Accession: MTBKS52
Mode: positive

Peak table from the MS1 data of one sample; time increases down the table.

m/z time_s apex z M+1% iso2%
239.074 463 2.8e1 - - -
270.094 463 2.7e1 - - -
141.966 464 3.7e1 - - -
267.113 464 2.6e1 - - -
749.312 465 2.3e1 - - -
139.987 465 1.4e1 - - -
251.074 465 7.1e0 - - -
275.083 465 1.2e1 - - -
599.312 465 1.2e1 - - -
111.517 465 9.1e0 - - -
198.163 466 1.3e1 - - -
1462.181 467 1.2e1 - - -
143.959 467 9.1e0 - - -
102.028 467 5.1e0 - - -
158.004 468 1.9e1 - - -
186.959 469 4.7e1 - - -
111.522 469 1.3e1 - - -
169.980 469 1.6e1 - - -
114.976 470 9.5e0 - - -
241.888 470 1.4e1 - - -
100.010 471 5.1e0 - - -
128.952 471 4.8e1 - - -
115.966 471 2.5e1 - - -
139.987 471 2.0e1 - - -
156.967 471 1.1e1 - - -
113.017 471 8.3e0 - - -
115.969 472 1.6e1 - - -
258.897 472 1.0e1 - - -
293.215 472 6.9e0 - - -
159.967 473 1.2e1 - - -
110.022 474 2.7e1 - - -
303.888 474 6.1e0 - - -
128.956 475 5.2e1 - - -
141.961 475 5.0e1 - - -
158.003 475 1.4e1 - - -
117.936 475 7.2e0 - - -
111.985 477 2.3e1 - - -
100.510 477 2.0e1 - - -
184.985 478 2.0e1 - - -
169.981 479 1.6e1 - - -
275.203 479 7.1e0 - - -
154.994 480 2.3e1 - - -
101.071 480 6.9e0 - - -
236.943 480 6.1e0 - - -
159.963 481 1.8e1 - - -
100.018 481 6.8e0 - - -
114.971 482 1.1e1 - - -
125.968 482 7.1e0 - - -
243.883 482 6.1e0 - - -
126.963 484 8.2e0 - - -
139.986 485 2.2e1 - - -
112.959 486 1.9e1 - - -
100.511 486 1.8e1 - - -
145.939 486 1.5e1 - - -
102.091 486 7.2e0 - - -
100.509 486 2.1e1 - - -
143.958 486 1.4e1 - - -
111.520 487 1.3e1 - - -
149.032 488 1.4e1 - - -
113.021 488 7.4e0 - - -
127.972 488 6.1e0 - - -
158.003 489 1.6e1 - - -
140.997 489 9.1e0 - - -
102.027 489 1.2e1 - - -
154.996 490 2.0e1 - - -
156.971 491 2.2e1 - - -
139.990 491 2.2e1 - - -
184.983 492 1.7e1 - - -
142.973 492 9.2e0 - - -
137.992 492 7.1e0 - - -
102.016 492 7.1e0 - - -
169.981 493 1.7e1 - - -
241.893 494 1.6e1 - - -
111.521 494 1.5e1 - - -
158.012 494 1.2e1 - - -
101.506 494 8.1e0 - - -
100.016 495 6.1e0 - - -
149.955 496 1.0e1 - - -
125.974 496 5.8e0 - - -
1463.870 496 5.1e0 - - -
114.973 497 1.1e1 - - -
258.892 499 1.5e1 1 27 -
242.883 499 7.1e0 - - -
410.780 499 6.1e0 - - -
228.200 499 2.4e1 - - -
112.960 499 1.8e1 - - -
241.889 499 1.7e1 - - -
100.507 500 2.5e1 - - -
112.514 500 8.1e0 - - -
158.159 501 6.1e0 - - -
154.990 502 1.7e1 - - -
113.019 502 6.1e0 - - -
139.988 503 1.5e1 - - -
158.005 504 1.4e1 - - -
100.512 506 1.9e1 - - -
111.980 506 2.2e1 - - -
110.019 507 2.9e1 - - -
154.998 507 2.1e1 - - -
111.522 508 1.8e1 - - -
139.992 508 1.6e1 - - -
158.001 508 1.6e1 - - -
140.998 508 1.1e1 - - -
100.012 509 7.1e0 - - -
182.989 509 1.9e1 - - -
113.017 509 1.0e1 - - -
139.988 510 2.5e1 - - -
265.109 510 1.5e1 - - -
387.187 511 5.1e0 - - -
159.967 511 1.6e1 - - -
117.937 511 1.1e1 - - -
111.523 512 1.7e1 - - -
113.015 512 1.2e1 - - -
303.888 513 1.2e1 - - -
498.327 513 5.1e0 - - -
158.001 514 1.5e1 - - -
271.269 515 1.3e1 - - -
149.955 515 9.1e0 - - -
115.966 516 2.1e1 - - -
154.995 516 1.9e1 - - -
111.519 516 1.2e1 - - -
100.510 517 2.2e1 - - -
153.983 518 9.5e0 - - -
155.000 518 2.1e1 - - -
241.886 518 1.8e1 - - -
117.960 519 9.3e0 - - -
141.959 519 4.5e1 - - -
182.979 519 1.5e1 - - -
159.971 519 1.4e1 - - -
223.997 519 7.1e0 - - -
184.980 521 1.4e1 - - -
265.107 521 1.0e1 - - -
149.960 521 8.3e0 - - -
100.012 521 7.1e0 - - -
126.961 521 6.1e0 - - -
112.523 522 1.0e1 - - -
139.985 522 2.1e1 - - -
258.890 522 1.1e1 - - -
285.298 522 8.1e0 - - -
169.985 523 1.6e1 - - -
143.959 523 1.6e1 - - -
112.956 523 1.0e1 - - -
156.993 523 6.2e0 - - -
199.994 524 9.1e0 - - -
101.070 524 5.1e0 - - -
126.955 525 7.1e0 - - -
158.006 525 1.7e1 - - -
171.999 525 1.3e1 - - -
113.016 525 1.0e1 - - -
110.021 526 2.5e1 - - -
154.992 526 1.9e1 - - -
241.887 526 1.9e1 - - -
159.968 526 1.3e1 - - -
111.985 527 2.7e1 - - -
169.980 527 2.2e1 - - -
201.015 527 9.1e0 - - -
1461.693 528 1.3e1 - - -
110.019 528 2.7e1 - - -
141.961 529 5.2e1 - - -
139.991 529 2.1e1 - - -
100.018 529 9.1e0 - - -
112.521 529 9.1e0 - - -
140.989 530 1.1e1 - - -
156.967 530 1.2e1 - - -
158.006 531 1.4e1 - - -
114.971 531 7.1e0 - - -
165.980 531 8.1e0 - - -
117.960 532 8.1e0 - - -
275.207 532 8.1e0 - - -
112.962 535 1.5e1 - - -
115.970 536 1.9e1 - - -
241.891 536 2.0e1 - - -
100.015 536 6.1e0 - - -
169.981 537 1.9e1 - - -
111.518 537 1.4e1 - - -
184.983 537 1.3e1 - - -
111.983 537 2.6e1 - - -
419.232 538 3.2e1 - - -
110.021 538 2.7e1 - - -
109.019 538 5.1e0 - - -
130.006 539 8.1e0 - - -
489.120 539 1.8e1 - - -
159.970 539 1.4e1 - - -
488.261 540 2.7e1 - - -
154.991 540 1.5e1 - - -
106.076 540 1.3e1 - - -
369.176 540 3.0e1 - - -
100.014 540 1.2e1 - - -
827.258 540 1.1e1 - - -
790.394 541 4.5e1 - - -
795.337 541 2.9e1 - - -
171.996 541 1.3e1 - - -
441.099 541 1.0e1 - - -
149.022 541 8.4e0 - - -
490.123 541 8.3e0 - - -
410.164 541 2.2e1 - - -
475.265 542 3.0e1 - - -
467.233 542 2.7e1 - - -
487.116 542 2.5e1 - - -
156.963 542 1.3e1 - - -
420.235 542 9.1e0 - - -
791.404 543 2.6e1 1 31 -
281.101 543 2.4e1 - - -
258.890 543 9.2e0 - - -
153.984 543 8.5e0 - - -
389.197 543 4.1e1 - - -
222.052 543 1.1e1 - - -
111.522 544 1.7e1 - - -
106.072 544 1.2e1 - - -
481.136 544 6.1e0 - - -
112.515 545 1.1e1 - - -
111.981 546 2.5e1 - - -
115.963 546 1.6e1 - - -
827.270 547 8.1e0 - - -
101.511 547 5.1e0 - - -
241.887 548 1.4e1 - - -
159.974 548 1.4e1 - - -
110.519 548 5.3e0 - - -
110.017 548 2.4e1 - - -
169.978 548 1.6e1 - - -
467.240 549 2.0e1 - - -
102.092 549 1.2e1 - - -
119.052 549 7.7e0 - - -
791.378 550 1.2e1 - - -
112.520 550 8.6e0 - - -
243.886 550 6.1e0 - - -
111.520 550 1.7e1 - - -
158.004 550 1.5e1 - - -
475.257 551 2.2e1 - - -
156.971 551 1.3e1 - - -
147.062 552 9.3e0 - - -
114.970 552 9.1e0 - - -
115.963 553 1.7e1 - - -
141.963 553 5.2e1 - - -
466.234 554 5.0e1 - - -
117.958 554 9.1e0 - - -
267.126 554 3.4e1 - - -
467.226 554 2.0e1 - - -
113.018 555 1.3e1 - - -
186.964 555 5.1e1 - - -
488.267 555 2.2e1 - - -
169.980 555 2.0e1 - - -
115.970 555 1.8e1 - - -
281.105 556 2.0e1 - - -
235.010 556 7.1e0 - - -
369.173 556 2.0e1 - - -
171.996 556 1.2e1 - - -
268.135 556 7.1e0 - - -
419.231 557 2.5e1 - - -
130.006 557 8.1e0 - - -
489.113 557 1.4e1 - - -
159.965 557 1.2e1 - - -
142.991 557 7.1e0 - - -
112.518 559 1.3e1 - - -
149.955 559 7.1e0 - - -
158.009 559 1.7e1 - - -
115.967 560 2.1e1 - - -
159.970 560 1.6e1 - - -
171.996 560 1.3e1 - - -
101.508 560 6.1e0 - - -
241.888 561 1.7e1 - - -
259.892 561 6.1e0 - - -
100.017 562 6.1e0 - - -
182.989 562 1.5e1 - - -
125.968 562 6.1e0 - - -
112.963 563 1.6e1 - - -
184.986 563 1.4e1 - - -
144.983 563 6.1e0 - - -
187.965 564 6.1e0 - - -
111.523 565 2.2e1 - - -
323.161 565 9.1e0 - - -
143.960 566 1.4e1 - - -
114.969 566 8.1e0 - - -
143.042 566 6.1e0 - - -
159.965 567 1.4e1 - - -
139.989 567 2.7e1 - - -
112.520 567 1.0e1 - - -
147.966 567 7.1e0 - - -
137.984 567 6.1e0 - - -
117.975 567 6.0e0 - - -
186.960 568 4.5e1 - - -
241.887 568 2.3e1 - - -
113.013 569 1.1e1 - - -
114.973 569 9.5e0 - - -
165.992 569 9.1e0 - - -
154.994 570 1.7e1 - - -
141.006 570 8.1e0 - - -
158.007 570 1.8e1 - - -
115.967 571 2.4e1 - - -
184.993 571 1.8e1 - - -
275.210 571 1.7e1 - - -
149.950 572 6.1e0 - - -
143.962 573 1.7e1 - - -
159.972 574 1.4e1 - - -
333.211 574 9.1e0 - - -
111.519 575 1.6e1 - - -
194.119 575 1.1e1 - - -
156.965 575 1.1e1 - - -
130.010 575 1.0e1 - - -
158.002 575 1.3e1 - - -
101.074 575 5.1e0 - - -
171.995 576 1.7e1 - - -
186.960 577 4.9e1 - - -
194.124 577 7.4e0 - - -
142.961 578 7.1e0 - - -
110.522 578 7.1e0 - - -
144.992 578 6.1e0 - - -
111.984 578 2.1e1 - - -
117.968 579 1.3e1 - - -
282.913 579 7.1e0 - - -
117.935 579 6.1e0 - - -
186.964 581 4.8e1 - - -
102.130 581 6.1e0 - - -
124.958 582 6.4e0 - - -
112.962 583 1.3e1 - - -
144.988 583 6.1e0 - - -
149.962 583 6.1e0 - - -
286.904 583 5.1e0 - - -
140.994 583 1.0e1 - - -
141.960 584 5.1e1 - - -
236.938 584 8.1e0 - - -
158.006 584 1.2e1 - - -
275.206 584 1.2e1 - - -
143.962 585 1.8e1 - - -
112.519 585 1.2e1 - - -
183.084 585 3.9e1 - - -
169.983 585 1.3e1 - - -
139.990 586 2.8e1 - - -
115.969 586 2.1e1 - - -
130.008 586 9.1e0 - - -
204.967 587 7.1e0 - - -
141.963 587 5.1e1 - - -
184.993 588 2.0e1 - - -
100.015 588 8.1e0 - - -
102.127 588 7.1e0 - - -
101.007 588 5.1e0 - - -
111.117 589 6.1e0 - - -
101.506 590 6.1e0 - - -
159.974 590 8.5e0 - - -
111.521 592 2.2e1 - - -
169.980 592 1.6e1 - - -
130.969 592 4.8e1 - - -
154.995 593 1.8e1 - - -
303.898 593 1.1e1 - - -
126.958 593 7.1e0 - - -
101.078 593 6.1e0 - - -
113.018 594 9.9e0 - - -
126.967 594 7.1e0 - - -
241.885 595 2.1e1 - - -
102.025 595 8.1e0 - - -
140.965 595 7.2e0 - - -
446.265 596 2.5e1 - - -
117.963 596 8.1e0 - - -
114.964 596 6.1e0 - - -
112.520 597 1.3e1 - - -
117.956 597 1.0e1 - - -
258.891 598 1.2e1 - - -
494.257 598 7.1e0 - - -
110.020 598 3.6e1 - - -
101.505 598 9.1e0 - - -
129.952 598 7.0e0 - - -
115.970 599 2.4e1 - - -
115.967 600 1.8e1 - - -
158.005 600 1.3e1 - - -
143.960 601 2.0e1 - - -
297.235 601 7.1e0 - - -
502.290 602 1.2e1 - - -
114.975 602 1.0e1 - - -
169.976 603 1.2e1 - - -
191.184 603 9.1e0 - - -
111.986 603 2.0e1 - - -
153.985 603 1.0e1 - - -
112.961 604 1.3e1 - - -
140.995 604 2.5e1 - - -
130.010 604 1.1e1 - - -
1032.558 604 6.1e0 - - -
139.993 605 2.1e1 - - -
1033.549 605 8.8e0 - - -
143.965 606 2.4e1 - - -
101.070 606 5.1e0 - - -
154.990 606 1.7e1 - - -
135.119 607 2.0e1 - - -
112.958 607 1.3e1 - - -
114.015 607 5.1e0 - - -
111.523 608 2.3e1 - - -
115.964 608 1.9e1 - - -
140.959 608 6.6e0 - - -
112.020 608 5.2e1 - - -
568.241 608 6.1e0 - - -
346.299 609 4.3e1 - - -
171.988 609 1.0e1 - - -
699.367 609 4.6e1 - - -
337.241 609 3.6e1 - - -
158.003 609 1.6e1 - - -
141.962 610 5.2e1 - - -
694.406 610 4.9e1 - - -
184.987 610 1.9e1 - - -
258.893 610 1.5e1 - - -
354.275 610 3.1e1 - - -
125.966 610 6.1e0 - - -
659.372 611 4.6e1 - - -
